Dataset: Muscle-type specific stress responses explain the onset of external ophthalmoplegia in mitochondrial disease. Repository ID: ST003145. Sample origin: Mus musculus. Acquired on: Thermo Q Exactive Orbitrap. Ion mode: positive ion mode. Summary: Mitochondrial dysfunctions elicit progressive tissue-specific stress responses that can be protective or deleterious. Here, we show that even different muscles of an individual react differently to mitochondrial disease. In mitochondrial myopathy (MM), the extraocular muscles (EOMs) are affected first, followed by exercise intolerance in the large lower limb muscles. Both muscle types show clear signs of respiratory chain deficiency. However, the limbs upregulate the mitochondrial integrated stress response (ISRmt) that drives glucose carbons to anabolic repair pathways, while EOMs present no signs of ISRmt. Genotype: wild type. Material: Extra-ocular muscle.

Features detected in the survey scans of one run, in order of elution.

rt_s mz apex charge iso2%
138 269.175 9.0e5 - -
138 280.103 8.4e5 - -
138 306.191 8.3e5 - -
138 306.243 8.3e5 - -
138 281.174 7.9e5 - -
138 291.195 7.6e5 - -
138 347.279 7.2e5 - -
138 308.280 6.6e5 - -
138 149.023 6.4e5 - -
138 570.282 6.2e5 - -
138 393.313 6.1e5 - -
138 304.248 5.8e5 - -
138 311.314 5.5e5 - -
138 320.222 5.1e5 - -
138 370.331 5.0e5 - -
138 279.195 4.8e5 - -
138 299.185 4.7e5 - -
138 286.201 4.7e5 - -
138 324.289 4.6e5 - -
138 261.169 4.5e5 - -
138 362.217 4.4e5 - -
138 442.337 4.4e5 - -
138 361.258 4.2e5 - -
138 303.217 4.2e5 - -
138 332.243 4.1e5 - -
138 350.232 4.0e5 - -
138 332.316 3.5e5 - -
139 276.180 2.3e6 - -
139 279.180 1.7e6 - -
139 310.222 1.6e6 - -
139 278.248 1.5e6 - -
139 294.243 1.4e6 - -
139 293.197 1.2e6 - -
139 283.190 1.1e6 - -
139 334.250 9.9e5 - -
139 258.206 9.8e5 - -
139 287.109 6.9e5 - -
139 289.237 6.8e5 - -
139 318.227 6.8e5 - -
139 307.190 6.8e5 - -
139 339.217 6.6e5 - -
139 279.159 6.6e5 - -
139 480.353 6.3e5 - -
139 305.211 6.3e5 - -
139 335.221 5.8e5 - -
139 265.180 5.4e5 - -
139 285.170 4.9e5 - -
139 287.185 4.7e5 - -
139 512.262 4.6e5 - -
139 313.143 4.4e5 - -
141 243.159 2.1e6 - -
141 296.207 2.0e6 - -
141 241.180 2.0e6 - -
141 258.243 1.9e6 - -
141 255.159 1.5e6 - -
141 255.195 1.4e6 - -
141 384.295 1.2e6 - -
141 353.232 1.1e6 - -
141 219.174 1.0e6 - -
141 255.232 9.9e5 - -
141 286.238 9.3e5 - -
141 555.364 8.6e5 - -
141 297.279 8.1e5 - -
141 215.164 8.0e5 - -
141 336.311 7.5e5 - -
141 301.201 7.2e5 - -
141 332.206 7.2e5 - -
141 213.185 7.1e5 - -
141 375.321 6.5e5 - -
141 163.112 6.3e5 - -
141 310.246 5.8e5 - -
141 296.186 5.1e5 - -
141 191.107 4.9e5 - -
141 330.272 4.7e5 - -
141 329.279 4.6e5 - -
141 286.274 4.6e5 - -
141 358.368 4.6e5 - -
141 254.248 4.6e5 - -
141 118.065 4.4e5 - -
141 326.268 3.6e5 - -
142 241.143 2.3e6 - -
142 225.148 2.0e6 - -
142 348.201 1.9e6 - -
142 259.154 1.6e6 - -
142 272.222 9.4e5 - -
142 340.233 8.2e5 - -
142 239.200 7.0e5 - -
142 241.216 7.0e5 - -
142 310.230 5.8e5 - -
142 620.616 5.8e5 - -
142 292.227 5.8e5 - -
142 249.185 5.4e5 - -
142 339.193 5.3e5 - -
142 390.248 5.2e5 - -
142 463.326 4.2e5 - -
143 318.191 1.8e6 - -
143 360.238 1.5e6 - -
143 195.138 1.5e6 - -
143 231.123 1.2e6 - -
143 201.148 1.0e6 - -
